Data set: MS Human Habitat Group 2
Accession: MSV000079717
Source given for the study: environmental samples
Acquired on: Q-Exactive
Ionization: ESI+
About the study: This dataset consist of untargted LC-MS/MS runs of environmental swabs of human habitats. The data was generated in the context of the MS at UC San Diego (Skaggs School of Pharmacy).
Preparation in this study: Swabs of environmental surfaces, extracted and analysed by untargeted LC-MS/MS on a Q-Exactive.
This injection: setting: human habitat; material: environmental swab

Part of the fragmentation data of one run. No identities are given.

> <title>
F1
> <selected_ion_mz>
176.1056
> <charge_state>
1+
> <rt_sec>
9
82.0539 ... 45 / 83.0616 ... 12 / 86.0248 ... 5 / 87.0453 ... 7 / 88.0231 ... 21 /
93.0460 ... 7 / 94.0541 ... 23 / 95.0619 ... 17 / 95.0870 ... 4 / 107.0506 ... 6 /
108.0697 ... 21 / 117.0711 ... 5 / 134.0729 ... 51 / 135.0793 ... 100 / 147.0816 ... 5 /
150.0570 ... 6 / 153.0904 ... 5 / 176.1058 ... 82

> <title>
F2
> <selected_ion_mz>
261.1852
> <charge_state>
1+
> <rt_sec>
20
115.9594 ... 6 / 116.0547 ... 9 / 149.0253 ... 68 / 186.7888 ... 6 / 190.2055 ... 6 /
205.1260 ... 6 / 261.1851 ... 100

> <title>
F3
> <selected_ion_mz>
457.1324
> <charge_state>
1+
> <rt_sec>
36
84.0818 ... 1 / 85.0297 ... 1 / 97.0296 ... 1 / 110.0727 ... 6 / 116.0716 ... 1 /
120.0811 ... 8 / 140.0682 ... 10 / 142.8758 ... 1 / 155.0836 ... 1 / 156.0791 ... 10 /
166.0865 ... 8 / 167.0914 ... 1 / 185.2275 ... 1 / 241.1061 ... 2 / 282.1857 ... 2 /
317.0901 ... 2 / 325.0934 ... 2 / 457.1309 ... 100

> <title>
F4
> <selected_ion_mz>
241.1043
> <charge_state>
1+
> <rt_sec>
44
81.0705 ... 7 / 84.0457 ... 6 / 84.9612 ... 8 / 86.0977 ... 6 / 93.0712 ... 5 /
95.0495 ... 11 / 97.0663 ... 7 / 99.0446 ... 12 / 109.0651 ... 8 / 123.0818 ... 6 /
155.0926 ... 6 / 157.0172 ... 8 / 165.0928 ... 5 / 175.0302 ... 9 / 181.0498 ... 8 /
193.1385 ... 8 / 195.1234 ... 6 / 241.1044 ... 100

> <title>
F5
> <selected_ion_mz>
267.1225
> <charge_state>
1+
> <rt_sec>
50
81.0709 ... 24 / 85.0296 ... 41 / 87.0454 ... 25 / 95.0505 ... 30 / 99.0453 ... 35 /
102.0559 ... 23 / 120.0669 ... 31 / 136.0616 ... 60 / 149.0252 ... 38 / 153.0546 ... 64 /
167.0702 ... 65 / 169.0517 ... 76 / 170.0594 ... 30 / 209.0786 ... 100 / 219.0680 ... 39 /
244.8874 ... 21 / 245.0138 ... 27 / 251.0934 ... 25

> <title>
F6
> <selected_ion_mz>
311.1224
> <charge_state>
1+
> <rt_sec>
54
81.0712 ... 8 / 93.0712 ... 3 / 97.0297 ... 3 / 109.0664 ... 13 / 110.0722 ... 7 /
121.0399 ... 28 / 127.0766 ... 4 / 137.0596 ... 13 / 139.0520 ... 100 / 140.0551 ... 7 /
151.0390 ... 13 / 156.0785 ... 4 / 203.0257 ... 9 / 217.0766 ... 3 / 221.0350 ... 4 /
293.1174 ... 15

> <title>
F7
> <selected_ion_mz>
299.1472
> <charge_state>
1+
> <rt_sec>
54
87.0452 ... 3 / 93.0710 ... 2 / 95.0503 ... 3 / 97.0295 ... 3 / 109.0664 ... 6 /
116.0717 ... 3 / 132.1035 ... 11 / 183.1144 ... 3 / 185.0139 ... 5 / 187.0294 ... 3 /
187.1102 ... 2 / 203.0254 ... 13 / 205.0404 ... 2 / 217.0773 ... 3 / 221.0333 ... 9 /
239.0900 ... 3 / 281.1388 ... 3 / 299.1454 ... 100

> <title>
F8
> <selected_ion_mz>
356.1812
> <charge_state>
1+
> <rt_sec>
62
86.0977 ... 6 / 95.0616 ... 4 / 110.0728 ... 21 / 114.0926 ... 3 / 125.0975 ... 6 /
199.0640 ... 22 / 215.0396 ... 7 / 217.0747 ... 39 / 227.0590 ... 12 / 235.0869 ... 5 /
245.0468 ... 4 / 245.0696 ... 75 / 245.1151 ... 3 / 263.0844 ... 9 / 310.1438 ... 4 /
310.1757 ... 59 / 311.1814 ... 13 / 356.1808 ... 100

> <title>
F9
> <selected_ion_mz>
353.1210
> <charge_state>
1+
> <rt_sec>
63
85.0301 ... 1 / 89.9258 ... 1 / 104.1082 ... 1 / 114.0926 ... 2 / 120.0820 ... 1 /
125.0979 ... 1 / 183.1010 ... 1 / 185.0439 ... 2 / 195.0098 ... 1 / 213.0474 ... 1 /
217.0769 ... 2 / 241.1081 ... 1 / 313.2726 ... 1 / 353.1201 ... 100

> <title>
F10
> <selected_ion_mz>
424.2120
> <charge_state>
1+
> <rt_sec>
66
84.9609 ... 7 / 123.0459 ... 3 / 146.0610 ... 5 / 188.0714 ... 21 / 198.0464 ... 20 /
205.0998 ... 8 / 216.0542 ... 100 / 217.0581 ... 10 / 234.0648 ... 30 / 311.1272 ... 41 /
312.1350 ... 9 / 329.1434 ... 6

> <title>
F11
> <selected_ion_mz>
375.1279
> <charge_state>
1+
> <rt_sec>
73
84.0816 ... 3 / 86.0976 ... 12 / 102.0562 ... 4 / 123.0452 ... 6 / 137.0612 ... 12 /
149.0613 ... 3 / 186.0784 ... 5 / 203.0719 ... 3 / 207.0670 ... 3 / 244.1210 ... 3 /
258.1364 ... 5 / 276.1484 ... 15 / 299.0944 ... 6 / 311.0948 ... 4 / 313.1314 ... 16 /
329.1020 ... 20 / 375.1253 ... 100

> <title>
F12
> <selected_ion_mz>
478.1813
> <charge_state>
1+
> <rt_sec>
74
113.0726 ... 10 / 115.0880 ... 6 / 151.0390 ... 13 / 159.0763 ... 100 / 160.0817 ... 5 /
176.1028 ... 100 / 177.1087 ... 9 / 303.0549 ... 3 / 303.0858 ... 29 / 304.0941 ... 8

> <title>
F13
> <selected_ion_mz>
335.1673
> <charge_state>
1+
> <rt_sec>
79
86.1158 ... 1 / 95.0716 ... 1 / 99.0453 ... 1 / 118.0643 ... 1 / 151.0770 ... 1 /
153.0926 ... 1 / 220.9400 ... 1 / 231.0688 ... 1 / 234.1508 ... 1 / 247.7398 ... 1 /
335.1672 ... 100

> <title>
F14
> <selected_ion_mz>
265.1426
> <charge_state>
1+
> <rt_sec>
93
95.0496 ... 48 / 105.0703 ... 47 / 109.0664 ... 46 / 119.0858 ... 64 / 120.0811 ... 65 /
121.0651 ... 45 / 135.0805 ... 90 / 147.0805 ... 48 / 159.0804 ... 52 / 161.0960 ... 55 /
165.0910 ... 56 / 175.0753 ... 100 / 175.1143 ... 54 / 187.1118 ... 71 / 201.1274 ... 56 /
203.1066 ... 71 / 229.1221 ... 47 / 247.1328 ... 70

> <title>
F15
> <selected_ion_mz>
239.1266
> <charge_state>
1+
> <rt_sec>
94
89.0602 ... 30 / 95.0496 ... 48 / 95.0860 ... 25 / 97.0652 ... 27 / 99.0445 ... 52 /
109.0650 ... 37 / 111.0807 ... 34 / 123.0807 ... 31 / 135.0803 ... 29 / 139.0392 ... 25 /
139.0753 ... 22 / 153.0931 ... 22 / 163.0751 ... 32 / 167.0699 ... 46 / 181.0884 ... 29 /
221.1201 ... 24 / 223.0954 ... 23 / 239.1255 ... 100

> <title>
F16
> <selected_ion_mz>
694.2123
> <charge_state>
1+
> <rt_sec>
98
123.0456 ... 5 / 139.0389 ... 100 / 140.0426 ... 7 / 163.0388 ... 8 / 179.0339 ... 10 /
245.0447 ... 6 / 259.0600 ... 9 / 271.0601 ... 5 / 283.0600 ... 30 / 284.0624 ... 5 /
287.0550 ... 23 / 299.0547 ... 14 / 301.0703 ... 22 / 421.0906 ... 16 / 439.1020 ... 17 /
440.1049 ... 6 / 591.1459 ... 10 / 592.1530 ... 5

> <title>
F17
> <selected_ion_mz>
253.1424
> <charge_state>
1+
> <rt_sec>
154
81.0705 ... 9 / 93.0703 ... 9 / 95.0496 ... 8 / 97.0652 ... 7 / 99.0444 ... 8 /
107.0858 ... 8 / 109.0651 ... 14 / 121.0649 ... 21 / 135.0804 ... 7 / 147.1167 ... 8 /
175.1117 ... 8 / 189.1273 ... 10 / 199.1116 ... 11 / 207.0993 ... 7 / 209.1169 ... 8 /
217.1222 ... 26 / 235.1325 ... 20 / 253.1410 ... 100

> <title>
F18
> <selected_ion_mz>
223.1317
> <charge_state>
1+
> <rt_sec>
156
95.0496 ... 15 / 99.0444 ... 35 / 107.0858 ... 16 / 109.0650 ... 19 / 119.0856 ... 17 /
121.1013 ... 16 / 123.0806 ... 23 / 125.0962 ... 12 / 137.0961 ... 15 / 149.0960 ... 19 /
161.0960 ... 12 / 163.1116 ... 13 / 165.0932 ... 14 / 167.1065 ... 13 / 205.1221 ... 12 /
207.1019 ... 12 / 207.1378 ... 32 / 223.1304 ... 100

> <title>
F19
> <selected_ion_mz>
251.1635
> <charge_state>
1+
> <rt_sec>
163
85.0653 ... 49 / 93.0703 ... 74 / 95.0859 ... 30 / 99.0444 ... 50 / 105.0702 ... 36 /
107.0858 ... 32 / 109.0650 ... 43 / 111.0806 ... 58 / 123.0805 ... 64 / 125.0961 ... 64 /
133.1011 ... 71 / 135.0804 ... 34 / 145.1011 ... 28 / 151.1116 ... 53 / 169.1221 ... 100 /
173.0960 ... 31 / 175.1116 ... 47 / 233.1531 ... 52

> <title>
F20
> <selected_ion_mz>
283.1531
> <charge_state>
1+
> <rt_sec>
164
93.0703 ... 11 / 95.0496 ... 9 / 95.0860 ... 12 / 97.0652 ... 21 / 99.0444 ... 100 /
107.0858 ... 9 / 109.0650 ... 10 / 111.0807 ... 11 / 123.0805 ... 14 / 125.0598 ... 17 /
137.0961 ... 13 / 139.0753 ... 10 / 155.1066 ... 9 / 165.0909 ... 22 / 183.1015 ... 30 /
207.1014 ... 15 / 265.1429 ... 10 / 283.1514 ... 83

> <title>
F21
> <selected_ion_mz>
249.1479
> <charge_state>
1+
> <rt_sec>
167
93.0703 ... 21 / 95.0495 ... 19 / 99.0444 ... 25 / 107.0858 ... 24 / 109.0651 ... 27 /
123.0806 ... 27 / 125.0962 ... 22 / 131.0855 ... 23 / 133.1012 ... 25 / 135.0804 ... 21 /
145.1011 ... 25 / 149.0960 ... 27 / 159.0803 ... 23 / 163.1116 ... 18 / 189.1272 ... 27 /
191.1058 ... 34 / 231.1375 ... 30 / 249.1508 ... 100

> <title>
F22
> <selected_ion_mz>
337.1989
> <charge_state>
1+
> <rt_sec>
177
93.0713 ... 49 / 95.0496 ... 83 / 95.0859 ... 55 / 99.0444 ... 100 / 105.0338 ... 54 /
107.0858 ... 61 / 109.0651 ... 89 / 111.0806 ... 54 / 123.0806 ... 71 / 125.0962 ... 78 /
127.0754 ... 44 / 133.1012 ... 48 / 135.0821 ... 59 / 137.0962 ... 44 / 149.0960 ... 52 /
153.0930 ... 72 / 165.0907 ... 57 / 173.0831 ... 50

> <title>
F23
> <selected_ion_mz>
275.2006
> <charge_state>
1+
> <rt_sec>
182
81.0705 ... 39 / 93.0703 ... 47 / 95.0860 ... 46 / 99.0445 ... 56 / 107.0859 ... 58 /
109.1015 ... 68 / 119.0857 ... 51 / 121.1013 ... 44 / 123.0806 ... 66 / 125.0598 ... 48 /
125.0963 ... 43 / 133.1012 ... 52 / 135.0805 ... 70 / 135.1167 ... 45 / 147.1168 ... 56 /
149.0961 ... 100 / 159.1167 ... 41 / 241.1468 ... 47

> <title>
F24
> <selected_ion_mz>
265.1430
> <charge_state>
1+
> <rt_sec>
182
93.0703 ... 27 / 95.0496 ... 29 / 99.0445 ... 44 / 107.0858 ... 27 / 109.0650 ... 33 /
119.0857 ... 25 / 121.0650 ... 23 / 123.0806 ... 26 / 145.1012 ... 27 / 149.0961 ... 30 /
161.0960 ... 23 / 167.1066 ... 23 / 231.1378 ... 31 / 233.1145 ... 27 / 247.1365 ... 26 /
249.1156 ... 29 / 249.1518 ... 38 / 265.1416 ... 100

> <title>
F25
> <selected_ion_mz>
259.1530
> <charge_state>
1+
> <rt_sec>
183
79.0548 ... 19 / 81.0704 ... 47 / 93.0704 ... 42 / 95.0495 ... 15 / 95.0860 ... 28 /
97.0651 ... 26 / 97.1016 ... 29 / 107.0858 ... 28 / 121.1014 ... 85 / 123.0806 ... 21 /
123.1170 ... 30 / 125.0961 ... 17 / 133.1012 ... 15 / 139.1117 ... 100 / 149.0961 ... 24 /
203.1276 ... 95 / 215.1305 ... 23 / 225.1479 ... 19

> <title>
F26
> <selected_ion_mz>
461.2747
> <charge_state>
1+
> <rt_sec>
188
83.0496 ... 3 / 85.0653 ... 3 / 89.0600 ... 3 / 93.0702 ... 4 / 95.0497 ... 4 /
95.0858 ... 3 / 99.0444 ... 6 / 101.0600 ... 3 / 107.0860 ... 4 / 109.0651 ... 4 /
123.0804 ... 4 / 125.0960 ... 6 / 135.0804 ... 3 / 143.1064 ... 4 / 149.0961 ... 3 /
153.0910 ... 3 / 167.1068 ... 3 / 461.2723 ... 100

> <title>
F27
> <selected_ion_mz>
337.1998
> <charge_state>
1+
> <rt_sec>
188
93.0703 ... 4 / 95.0496 ... 5 / 95.0859 ... 4 / 97.0652 ... 4 / 99.0444 ... 7 /
107.0858 ... 5 / 109.0651 ... 7 / 111.0806 ... 5 / 123.0804 ... 5 / 125.0961 ... 6 /
135.0804 ... 5 / 149.0960 ... 4 / 151.0752 ... 3 / 153.0907 ... 4 / 165.0908 ... 3 /
215.1270 ... 5 / 319.1946 ... 4 / 337.1978 ... 100

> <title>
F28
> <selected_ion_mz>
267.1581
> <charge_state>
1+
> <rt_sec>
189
81.0704 ... 28 / 95.0859 ... 27 / 99.0444 ... 38 / 105.0338 ... 36 / 107.0858 ... 29 /
109.0650 ... 27 / 121.1013 ... 27 / 123.0805 ... 40 / 123.1170 ... 32 / 151.0752 ... 61 /
152.0832 ... 59 / 166.0623 ... 38 / 179.1065 ... 27 / 183.1015 ... 44 / 209.1171 ... 37 /
233.1534 ... 28 / 249.1518 ... 30 / 267.1565 ... 100

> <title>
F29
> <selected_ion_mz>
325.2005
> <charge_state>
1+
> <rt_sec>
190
81.0704 ... 36 / 93.0703 ... 40 / 95.0496 ... 43 / 95.0860 ... 40 / 97.0652 ... 35 /
99.0444 ... 71 / 107.0858 ... 44 / 109.0651 ... 55 / 119.0857 ... 34 / 121.1014 ... 36 /
123.0806 ... 52 / 125.0962 ... 51 / 133.1012 ... 33 / 135.0805 ... 36 / 137.0598 ... 67 /
163.0752 ... 64 / 251.1615 ... 53 / 325.2037 ... 100

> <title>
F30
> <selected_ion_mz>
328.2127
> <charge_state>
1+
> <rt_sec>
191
81.0704 ... 63 / 93.0703 ... 75 / 95.0496 ... 57 / 95.0860 ... 85 / 97.0652 ... 63 /
99.0444 ... 100 / 107.0858 ... 65 / 109.0651 ... 74 / 109.1015 ... 48 / 111.0808 ... 51 /
123.0805 ... 77 / 125.0961 ... 76 / 127.0754 ... 65 / 127.1119 ... 48 / 137.0597 ... 65 /
153.0910 ... 53 / 155.1064 ... 51 / 265.1432 ... 86

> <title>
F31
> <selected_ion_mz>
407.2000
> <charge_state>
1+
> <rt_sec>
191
81.0704 ... 57 / 83.0496 ... 50 / 93.0704 ... 53 / 95.0496 ... 85 / 95.0859 ... 61 /
99.0445 ... 98 / 107.0860 ... 87 / 109.0651 ... 100 / 123.0806 ... 74 / 125.0961 ... 80 /
135.0805 ... 65 / 145.1012 ... 57 / 149.0963 ... 54 / 153.0910 ... 56 / 163.1117 ... 53 /
165.0908 ... 53 / 201.1275 ... 51 / 389.1908 ... 84

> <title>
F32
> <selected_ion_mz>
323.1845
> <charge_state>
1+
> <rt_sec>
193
93.0703 ... 10 / 95.0496 ... 12 / 95.0859 ... 10 / 97.0651 ... 10 / 99.0444 ... 23 /
107.0859 ... 12 / 109.0651 ... 15 / 119.0857 ... 10 / 121.1013 ... 9 / 123.0805 ... 15 /
125.0961 ... 11 / 135.0804 ... 12 / 149.0960 ... 9 / 153.0909 ... 12 / 163.1117 ... 11 /
181.0493 ... 17 / 305.1788 ... 9 / 323.1822 ... 100

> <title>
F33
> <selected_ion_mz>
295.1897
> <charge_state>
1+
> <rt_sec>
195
93.0703 ... 51 / 95.0861 ... 50 / 99.0444 ... 70 / 99.0809 ... 47 / 107.0858 ... 64 /
109.0651 ... 86 / 111.0807 ... 70 / 123.0806 ... 49 / 125.0598 ... 57 / 125.0962 ... 68 /
127.1118 ... 60 / 133.1012 ... 43 / 153.0909 ... 51 / 155.1065 ... 46 / 167.1066 ... 50 /
209.1170 ... 100 / 237.0909 ... 44 / 295.1933 ... 53

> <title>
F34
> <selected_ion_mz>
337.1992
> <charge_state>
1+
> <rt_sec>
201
81.0704 ... 6 / 95.0496 ... 8 / 95.0859 ... 9 / 99.0445 ... 11 / 101.0601 ... 7 /
107.0858 ... 8 / 109.0651 ... 10 / 111.0806 ... 6 / 119.0856 ... 6 / 121.1013 ... 6 /
123.0806 ... 10 / 125.0962 ... 9 / 133.1011 ... 6 / 135.0804 ... 7 / 137.0961 ... 6 /
149.0959 ... 7 / 153.0906 ... 7 / 337.1980 ... 100

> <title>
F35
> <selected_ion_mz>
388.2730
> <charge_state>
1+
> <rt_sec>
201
81.0706 ... 55 / 83.0497 ... 45 / 95.0495 ... 45 / 95.0859 ... 40 / 99.0444 ... 86 /
107.0858 ... 61 / 109.0651 ... 44 / 123.0807 ... 49 / 125.0962 ... 94 / 135.0806 ... 42 /
137.0597 ... 75 / 143.1065 ... 61 / 167.0702 ... 69 / 177.0544 ... 45 / 181.0493 ... 100 /
209.0811 ... 64 / 291.1951 ... 60 / 307.1904 ... 40

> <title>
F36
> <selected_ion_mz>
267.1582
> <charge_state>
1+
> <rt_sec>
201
81.0704 ... 47 / 85.0653 ... 38 / 93.0703 ... 48 / 95.0859 ... 47 / 99.0445 ... 80 /
107.0858 ... 63 / 109.0650 ... 47 / 111.0806 ... 39 / 121.1012 ... 44 / 123.0805 ... 49 /
135.0804 ... 43 / 149.0961 ... 38 / 163.1117 ... 36 / 191.1065 ... 41 / 209.1170 ... 44 /
231.1379 ... 43 / 249.1479 ... 64 / 267.1573 ... 100

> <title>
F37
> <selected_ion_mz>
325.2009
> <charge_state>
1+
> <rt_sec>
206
81.0704 ... 55 / 83.0497 ... 58 / 86.0970 ... 61 / 93.0703 ... 70 / 95.0496 ... 57 /
95.0859 ... 89 / 97.0652 ... 61 / 99.0444 ... 100 / 107.0858 ... 76 / 109.0651 ... 78 /
121.1014 ... 57 / 123.0806 ... 98 / 125.0963 ... 69 / 127.1118 ... 60 / 135.0805 ... 66 /
163.1116 ... 54 / 183.1017 ... 81 / 267.1586 ... 64

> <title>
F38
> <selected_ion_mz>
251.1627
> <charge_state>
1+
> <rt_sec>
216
81.0705 ... 6 / 85.0653 ... 11 / 93.0703 ... 21 / 95.0860 ... 6 / 99.0444 ... 7 /
105.0702 ... 7 / 107.0859 ... 8 / 109.0651 ... 8 / 111.0807 ... 7 / 123.0806 ... 14 /
125.0962 ... 11 / 133.1012 ... 21 / 147.1168 ... 6 / 151.1117 ... 14 / 169.1222 ... 14 /
175.1117 ... 9 / 233.1530 ... 10 / 251.1619 ... 100

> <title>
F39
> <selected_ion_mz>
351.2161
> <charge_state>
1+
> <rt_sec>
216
81.0705 ... 10 / 93.0704 ... 12 / 95.0860 ... 12 / 99.0445 ... 18 / 101.0601 ... 19 /
107.0859 ... 14 / 109.0651 ... 12 / 119.0858 ... 11 / 121.1014 ... 10 / 123.0807 ... 12 /
135.0804 ... 10 / 149.0961 ... 11 / 165.0910 ... 9 / 183.1016 ... 16 / 209.1171 ... 12 /
293.1745 ... 14 / 333.2108 ... 14 / 351.2144 ... 100

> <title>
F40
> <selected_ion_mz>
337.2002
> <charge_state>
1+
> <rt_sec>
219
81.0704 ... 6 / 93.0703 ... 7 / 95.0494 ... 5 / 95.0859 ... 9 / 99.0445 ... 8 /
105.0702 ... 6 / 107.0858 ... 9 / 109.0650 ... 7 / 119.0858 ... 6 / 123.0807 ... 8 /
125.0962 ... 7 / 126.0526 ... 6 / 135.0804 ... 6 / 149.0959 ... 6 / 151.0754 ... 6 /
279.2407 ... 7 / 307.0947 ... 6 / 337.1983 ... 100

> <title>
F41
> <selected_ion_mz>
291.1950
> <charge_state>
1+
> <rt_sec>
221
81.0705 ... 69 / 93.0704 ... 80 / 95.0860 ... 73 / 99.0445 ... 66 / 105.0702 ... 60 /
107.0859 ... 100 / 109.0651 ... 68 / 119.0857 ... 65 / 121.1013 ... 56 / 123.0806 ... 73 /
125.0962 ... 87 / 133.1013 ... 67 / 135.0804 ... 78 / 145.1012 ... 61 / 147.1168 ... 57 /
149.0962 ... 69 / 273.1870 ... 59 / 275.2047 ... 68

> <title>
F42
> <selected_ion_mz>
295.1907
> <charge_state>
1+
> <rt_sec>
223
81.0705 ... 51 / 93.0704 ... 49 / 95.0496 ... 38 / 95.0860 ... 60 / 99.0444 ... 49 /
107.0858 ... 56 / 109.0651 ... 59 / 111.0807 ... 44 / 121.1014 ... 40 / 123.0806 ... 45 /
125.0962 ... 100 / 127.0754 ... 53 / 149.0962 ... 39 / 153.0909 ... 47 / 167.1065 ... 43 /
209.1171 ... 50 / 277.1842 ... 38 / 295.1934 ... 50

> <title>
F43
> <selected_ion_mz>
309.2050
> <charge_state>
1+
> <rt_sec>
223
81.0704 ... 21 / 93.0703 ... 23 / 95.0859 ... 22 / 99.0444 ... 65 / 107.0858 ... 28 /
109.0651 ... 30 / 121.1012 ... 20 / 123.0806 ... 31 / 125.0961 ... 30 / 127.1118 ... 47 /
135.0803 ... 21 / 155.1065 ... 24 / 163.1116 ... 27 / 205.1221 ... 100 / 223.1326 ... 82 /
273.1889 ... 22 / 291.1943 ... 63 / 309.2086 ... 63

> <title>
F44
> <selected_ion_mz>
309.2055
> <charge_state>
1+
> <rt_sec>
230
93.0704 ... 57 / 95.0859 ... 64 / 99.0445 ... 98 / 99.0808 ... 62 / 107.0858 ... 76 /
109.0651 ... 59 / 109.1015 ... 71 / 123.0806 ... 79 / 125.0962 ... 81 / 127.1118 ... 54 /
133.1012 ... 50 / 149.0961 ... 60 / 151.1117 ... 60 / 163.1117 ... 53 / 273.1887 ... 47 /
275.2044 ... 50 / 291.1945 ... 97 / 309.2088 ... 100

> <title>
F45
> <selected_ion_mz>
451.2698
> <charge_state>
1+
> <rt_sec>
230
95.0496 ... 4 / 95.0859 ... 4 / 99.0444 ... 5 / 107.0859 ... 5 / 109.0652 ... 4 /
123.0806 ... 4 / 125.0962 ... 6 / 135.0803 ... 3 / 137.0597 ... 6 / 149.0962 ... 4 /
165.0930 ... 4 / 209.0787 ... 5 / 251.1251 ... 4 / 309.1669 ... 6 / 335.1823 ... 4 /
393.2242 ... 3 / 433.2583 ... 7 / 451.2675 ... 100

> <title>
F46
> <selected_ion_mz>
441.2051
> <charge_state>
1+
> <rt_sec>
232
81.0705 ... 8 / 83.0497 ... 7 / 93.0704 ... 7 / 95.0495 ... 6 / 95.0860 ... 9 /
97.0652 ... 6 / 99.0444 ... 10 / 107.0859 ... 9 / 109.0650 ... 8 / 111.0807 ... 6 /
121.1013 ... 6 / 123.0805 ... 6 / 125.0962 ... 13 / 143.1066 ... 6 / 149.0960 ... 7 /
241.1042 ... 6 / 245.0693 ... 6 / 441.2080 ... 100

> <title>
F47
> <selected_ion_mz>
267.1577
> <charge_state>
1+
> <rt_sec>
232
81.0704 ... 13 / 93.0703 ... 11 / 95.0860 ... 13 / 97.0652 ... 9 / 99.0444 ... 12 /
107.0858 ... 14 / 109.0650 ... 10 / 109.1014 ... 10 / 111.0807 ... 9 / 121.1013 ... 13 /
123.0805 ... 11 / 125.0961 ... 9 / 133.1012 ... 10 / 191.1068 ... 9 / 209.1171 ... 18 /
231.1378 ... 9 / 249.1482 ... 15 / 267.1564 ... 100

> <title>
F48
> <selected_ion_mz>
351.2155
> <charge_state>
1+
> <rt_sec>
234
81.0704 ... 12 / 93.0703 ... 14 / 95.0860 ... 13 / 99.0444 ... 19 / 107.0859 ... 15 /
109.0651 ... 14 / 111.0808 ... 10 / 119.0857 ... 11 / 123.0804 ... 14 / 125.0961 ... 17 /
135.0803 ... 10 / 137.0962 ... 10 / 145.0856 ... 14 / 149.0962 ... 10 / 153.0910 ... 10 /
183.1036 ... 10 / 333.2105 ... 10 / 351.2199 ... 100

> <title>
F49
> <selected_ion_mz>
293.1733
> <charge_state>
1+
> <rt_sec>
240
81.0705 ... 45 / 93.0704 ... 61 / 95.0860 ... 52 / 99.0444 ... 61 / 99.0809 ... 41 /
105.0702 ... 35 / 107.0858 ... 61 / 109.0651 ... 36 / 109.1014 ... 36 / 111.0807 ... 36 /
119.0856 ... 42 / 123.0418 ... 50 / 123.0805 ... 53 / 127.1118 ... 42 / 133.1012 ... 37 /
147.1167 ... 44 / 149.0962 ... 39 / 293.1772 ... 100

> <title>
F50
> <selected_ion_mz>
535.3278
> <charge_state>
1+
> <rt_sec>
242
93.0703 ... 4 / 95.0496 ... 5 / 95.0859 ... 4 / 99.0444 ... 5 / 107.0859 ... 7 /
109.0652 ... 5 / 117.0912 ... 5 / 123.0805 ... 4 / 125.0962 ... 9 / 137.0597 ... 5 /
173.0810 ... 6 / 251.1851 ... 4 / 309.1662 ... 4 / 335.1816 ... 6 / 419.2438 ... 5 /
477.2852 ... 5 / 517.3174 ... 6 / 535.3281 ... 100

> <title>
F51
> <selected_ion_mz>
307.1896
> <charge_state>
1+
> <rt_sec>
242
81.0705 ... 30 / 93.0703 ... 29 / 95.0496 ... 36 / 95.0859 ... 38 / 99.0445 ... 54 /
99.0809 ... 28 / 107.0858 ... 39 / 109.0651 ... 39 / 119.0857 ... 26 / 123.0805 ... 45 /
133.1011 ... 31 / 135.0804 ... 31 / 151.1118 ... 30 / 163.1115 ... 27 / 221.1168 ... 33 /
289.1839 ... 34 / 291.1999 ... 61 / 307.1934 ... 100

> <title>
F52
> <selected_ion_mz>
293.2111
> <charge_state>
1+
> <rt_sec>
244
81.0705 ... 51 / 93.0703 ... 55 / 95.0496 ... 65 / 95.0859 ... 65 / 99.0444 ... 47 /
99.0808 ... 56 / 107.0858 ... 61 / 109.0650 ... 41 / 119.0856 ... 47 / 121.1013 ... 48 /
123.0805 ... 46 / 127.1117 ... 40 / 149.0960 ... 52 / 151.1117 ... 51 / 163.1115 ... 46 /
209.1170 ... 99 / 275.2047 ... 49 / 293.2152 ... 100

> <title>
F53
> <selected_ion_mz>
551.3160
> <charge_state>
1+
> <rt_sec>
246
93.0703 ... 11 / 95.0859 ... 14 / 97.0652 ... 12 / 99.0445 ... 14 / 107.0859 ... 16 /
109.0652 ... 13 / 123.0807 ... 11 / 125.0961 ... 22 / 149.0961 ... 11 / 165.0903 ... 12 /
184.0733 ... 28 / 251.1254 ... 16 / 251.1859 ... 11 / 309.1668 ... 13 / 327.1215 ... 17 /
335.1825 ... 29 / 359.1476 ... 20 / 551.3185 ... 100

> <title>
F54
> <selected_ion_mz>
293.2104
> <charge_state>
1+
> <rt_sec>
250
81.0705 ... 61 / 93.0703 ... 81 / 95.0496 ... 74 / 95.0860 ... 70 / 99.0445 ... 48 /
99.0808 ... 57 / 105.0702 ... 48 / 107.0858 ... 84 / 109.1015 ... 53 / 119.0857 ... 48 /
121.1014 ... 50 / 123.0806 ... 57 / 125.0962 ... 51 / 127.1118 ... 68 / 133.1012 ... 48 /
147.1167 ... 46 / 151.1116 ... 100 / 275.2048 ... 51

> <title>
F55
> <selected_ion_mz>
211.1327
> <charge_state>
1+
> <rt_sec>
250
81.0341 ... 86 / 81.0705 ... 51 / 83.0497 ... 50 / 83.0861 ... 61 / 93.0713 ... 41 /
95.0496 ... 54 / 95.0860 ... 38 / 99.0445 ... 49 / 105.0338 ... 63 / 107.0859 ... 40 /
111.0443 ... 41 / 119.0857 ... 40 / 133.1029 ... 55 / 149.0597 ... 100 / 153.0909 ... 35 /
175.1143 ... 45 / 193.1223 ... 94 / 211.1360 ... 71

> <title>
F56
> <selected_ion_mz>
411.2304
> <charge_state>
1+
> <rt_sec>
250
81.0705 ... 73 / 93.0704 ... 59 / 95.0860 ... 68 / 99.0445 ... 85 / 107.0859 ... 85 /
109.0652 ... 48 / 109.1015 ... 61 / 119.0859 ... 46 / 121.1015 ... 60 / 123.0806 ... 76 /
125.0963 ... 83 / 127.1119 ... 47 / 133.1013 ... 51 / 135.0805 ... 54 / 149.0982 ... 51 /
155.1068 ... 52 / 163.1139 ... 45 / 240.1595 ... 100

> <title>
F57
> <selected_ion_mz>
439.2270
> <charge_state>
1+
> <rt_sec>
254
81.0704 ... 9 / 93.0704 ... 9 / 95.0496 ... 8 / 95.0860 ... 13 / 99.0444 ... 11 /
107.0858 ... 12 / 109.0652 ... 8 / 109.1016 ... 11 / 123.0807 ... 8 / 125.0962 ... 11 /
133.1014 ... 8 / 149.0980 ... 8 / 163.1119 ... 8 / 195.1027 ... 8 / 211.0941 ... 12 /
227.1311 ... 10 / 267.1204 ... 9 / 439.2282 ... 100

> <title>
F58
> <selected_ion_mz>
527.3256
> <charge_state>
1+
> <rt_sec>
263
81.0705 ... 61 / 83.0498 ... 48 / 85.0654 ... 43 / 93.0704 ... 92 / 95.0497 ... 47 /
95.0860 ... 59 / 99.0445 ... 91 / 101.0602 ... 65 / 107.0860 ... 89 / 109.0652 ... 54 /
109.1014 ... 52 / 119.0857 ... 42 / 121.1014 ... 42 / 123.0806 ... 59 / 125.0963 ... 100 /
133.1013 ... 58 / 149.0962 ... 44 / 153.0911 ... 47

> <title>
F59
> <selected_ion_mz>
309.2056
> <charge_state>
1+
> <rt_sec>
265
81.0704 ... 61 / 93.0703 ... 58 / 95.0860 ... 75 / 99.0445 ... 100 / 99.0808 ... 48 /
107.0858 ... 71 / 109.0651 ... 52 / 109.1014 ... 58 / 121.1013 ... 53 / 123.0806 ... 60 /
125.0977 ... 51 / 127.1118 ... 54 / 133.1012 ... 46 / 163.1134 ... 50 / 205.1222 ... 59 /
223.1325 ... 52 / 291.1949 ... 78 / 309.2094 ... 68

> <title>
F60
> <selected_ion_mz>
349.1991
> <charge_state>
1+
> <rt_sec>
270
81.0705 ... 12 / 91.0550 ... 8 / 93.0704 ... 10 / 95.0496 ... 10 / 95.0860 ... 15 /
99.0445 ... 11 / 99.0820 ... 8 / 107.0860 ... 13 / 109.0653 ... 12 / 119.0857 ... 11 /
121.1014 ... 9 / 123.0808 ... 12 / 125.0978 ... 13 / 133.1014 ... 9 / 149.0961 ... 10 /
163.1118 ... 8 / 333.2121 ... 10 / 349.1985 ... 100

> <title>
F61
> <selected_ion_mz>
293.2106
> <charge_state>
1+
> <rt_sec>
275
79.0548 ... 30 / 81.0705 ... 47 / 93.0703 ... 43 / 95.0496 ... 42 / 95.0860 ... 41 /
105.0702 ... 31 / 107.0495 ... 36 / 107.0858 ... 67 / 109.1015 ... 36 / 119.0857 ... 38 /
121.1013 ... 42 / 125.0962 ... 50 / 133.1012 ... 37 / 137.0961 ... 34 / 147.1169 ... 32 /
149.0961 ... 56 / 151.1117 ... 39 / 275.2003 ... 100

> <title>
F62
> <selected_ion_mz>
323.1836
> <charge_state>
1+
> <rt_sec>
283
81.0704 ... 14 / 93.0703 ... 16 / 95.0496 ... 10 / 95.0860 ... 16 / 99.0444 ... 9 /
99.0808 ... 12 / 105.0703 ... 11 / 107.0858 ... 13 / 109.0650 ... 11 / 109.1014 ... 11 /
119.0855 ... 13 / 121.1014 ... 10 / 133.1011 ... 10 / 145.1011 ... 9 / 153.0908 ... 12 /
287.2047 ... 11 / 289.1836 ... 9 / 323.1824 ... 100

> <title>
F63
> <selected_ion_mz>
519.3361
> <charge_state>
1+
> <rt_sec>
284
81.0705 ... 7 / 85.0655 ... 5 / 93.0702 ... 6 / 95.0496 ... 6 / 95.0860 ... 9 /
97.0652 ... 5 / 99.0445 ... 5 / 107.0859 ... 9 / 109.0651 ... 7 / 109.1015 ... 8 /
111.0808 ... 6 / 121.1013 ... 7 / 123.0807 ... 6 / 125.0963 ... 11 / 133.1013 ... 6 /
135.0804 ... 6 / 149.0962 ... 7 / 519.3342 ... 100

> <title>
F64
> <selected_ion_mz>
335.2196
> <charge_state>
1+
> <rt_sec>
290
81.0704 ... 8 / 85.0655 ... 6 / 93.0703 ... 11 / 95.0860 ... 10 / 105.0703 ... 6 /
107.0859 ... 10 / 109.0652 ... 7 / 109.1015 ... 8 / 119.0855 ... 6 / 121.1014 ... 8 /
123.0805 ... 6 / 125.0963 ... 9 / 133.1013 ... 6 / 145.1009 ... 5 / 147.1167 ... 6 /
151.1117 ... 6 / 317.2154 ... 6 / 335.2187 ... 100

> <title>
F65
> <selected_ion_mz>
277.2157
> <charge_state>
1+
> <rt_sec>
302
81.0705 ... 74 / 89.0602 ... 33 / 91.0547 ... 31 / 93.0703 ... 64 / 95.0860 ... 100 /
99.0445 ... 32 / 105.0702 ... 38 / 107.0858 ... 50 / 109.1014 ... 50 / 119.0858 ... 43 /
121.1013 ... 54 / 133.1011 ... 44 / 135.1168 ... 46 / 141.0909 ... 28 / 147.1167 ... 34 /
149.1324 ... 28 / 151.1134 ... 29 / 159.1167 ... 30

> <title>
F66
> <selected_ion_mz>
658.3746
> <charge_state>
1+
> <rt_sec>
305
81.0714 ... 16 / 89.0613 ... 19 / 93.0715 ... 14 / 95.0872 ... 18 / 97.1028 ... 24 /
101.0614 ... 57 / 107.0872 ... 20 / 109.1029 ... 18 / 121.1031 ... 13 / 125.0980 ... 35 /
135.1187 ... 13 / 163.1143 ... 19 / 189.1151 ... 31 / 227.1317 ... 100 / 397.2217 ... 25 /
415.2414 ... 13 / 453.2479 ... 23 / 623.3576 ... 12

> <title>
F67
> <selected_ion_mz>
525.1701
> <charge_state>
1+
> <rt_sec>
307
81.0704 ... 69 / 83.0861 ... 41 / 89.0602 ... 71 / 93.0703 ... 67 / 95.0495 ... 40 /
95.0859 ... 87 / 99.0444 ... 71 / 107.0859 ... 81 / 109.0651 ... 41 / 109.1015 ... 89 /
111.0807 ... 47 / 119.0857 ... 46 / 121.1014 ... 44 / 125.0961 ... 100 / 127.1118 ... 49 /
133.1011 ... 49 / 149.0960 ... 41 / 199.1717 ... 60

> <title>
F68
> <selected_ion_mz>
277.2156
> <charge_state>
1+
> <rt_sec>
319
79.0548 ... 43 / 81.0704 ... 100 / 91.0546 ... 28 / 93.0703 ... 86 / 95.0495 ... 31 /
95.0859 ... 87 / 99.0808 ... 28 / 105.0702 ... 33 / 107.0858 ... 65 / 109.1014 ... 44 /
119.0857 ... 25 / 121.1013 ... 56 / 133.1011 ... 34 / 135.1168 ... 56 / 149.0232 ... 27 /
149.1324 ... 28 / 151.1116 ... 46 / 179.1428 ... 42

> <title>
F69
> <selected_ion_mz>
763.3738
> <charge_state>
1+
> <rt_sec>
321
89.0602 ... 7 / 125.0962 ... 3 / 133.0861 ... 4 / 146.9817 ... 18 / 203.0442 ... 3 /
221.0547 ... 6 / 227.1269 ... 3 / 321.1433 ... 17 / 341.2659 ... 20 / 342.2693 ... 4 /
365.1355 ... 14 / 421.2321 ... 100 / 422.2357 ... 21

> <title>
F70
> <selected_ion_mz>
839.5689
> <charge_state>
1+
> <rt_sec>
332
81.0704 ... 1 / 89.0602 ... 2 / 93.0712 ... 1 / 95.0506 ... 1 / 95.0858 ... 1 /
107.0858 ... 1 / 109.0663 ... 1 / 109.1014 ... 1 / 119.0871 ... 1 / 121.1027 ... 1 /
123.0818 ... 1 / 125.0962 ... 1 / 133.0862 ... 1 / 149.0964 ... 1 / 184.0760 ... 1 /
227.1314 ... 1 / 283.2625 ... 1 / 839.5693 ... 100

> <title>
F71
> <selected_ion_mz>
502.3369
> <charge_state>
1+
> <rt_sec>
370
83.0866 ... 3 / 85.1026 ... 11 / 89.0612 ... 73 / 90.0646 ... 4 / 107.0719 ... 5 /
133.0877 ... 42 / 151.0988 ... 6 / 177.1149 ... 13 / 195.1258 ... 100 / 196.1292 ... 10 /
405.3571 ... 45 / 406.3691 ... 13

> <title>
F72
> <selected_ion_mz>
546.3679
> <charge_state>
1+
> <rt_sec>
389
85.0771 ... 21 / 85.1026 ... 24 / 87.0451 ... 9 / 87.0928 ... 6 / 89.0611 ... 100 /
95.0865 ... 6 / 110.0724 ... 9 / 117.0922 ... 10 / 121.1134 ... 5 / 133.0860 ... 53 /
177.1144 ... 23 / 239.1510 ... 9 / 307.1134 ... 8 / 311.3844 ... 6 / 363.1743 ... 10 /
402.1483 ... 6 / 449.3920 ... 33 / 519.4267 ... 8

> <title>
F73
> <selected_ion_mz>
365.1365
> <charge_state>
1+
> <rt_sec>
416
85.0767 ... 4 / 89.0608 ... 8 / 110.0724 ... 8 / 138.1223 ... 3 / 151.0986 ... 6 /
241.0526 ... 4 / 244.2762 ... 4 / 318.6552 ... 4 / 329.9851 ... 4 / 365.1356 ... 100

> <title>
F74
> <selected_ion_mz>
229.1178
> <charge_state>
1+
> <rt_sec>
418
106.0404 ... 23 / 107.0620 ... 11 / 110.0721 ... 15 / 122.0730 ... 16 / 130.9680 ... 11 /
146.0732 ... 11 / 147.0683 ... 67 / 147.0804 ... 18 / 148.0888 ... 31 / 149.0841 ... 25 /
161.0819 ... 16 / 163.0997 ... 13 / 165.0106 ... 10 / 187.0979 ... 46 / 188.0941 ... 30 /
188.1081 ... 100 / 189.1137 ... 34 / 211.1293 ... 13
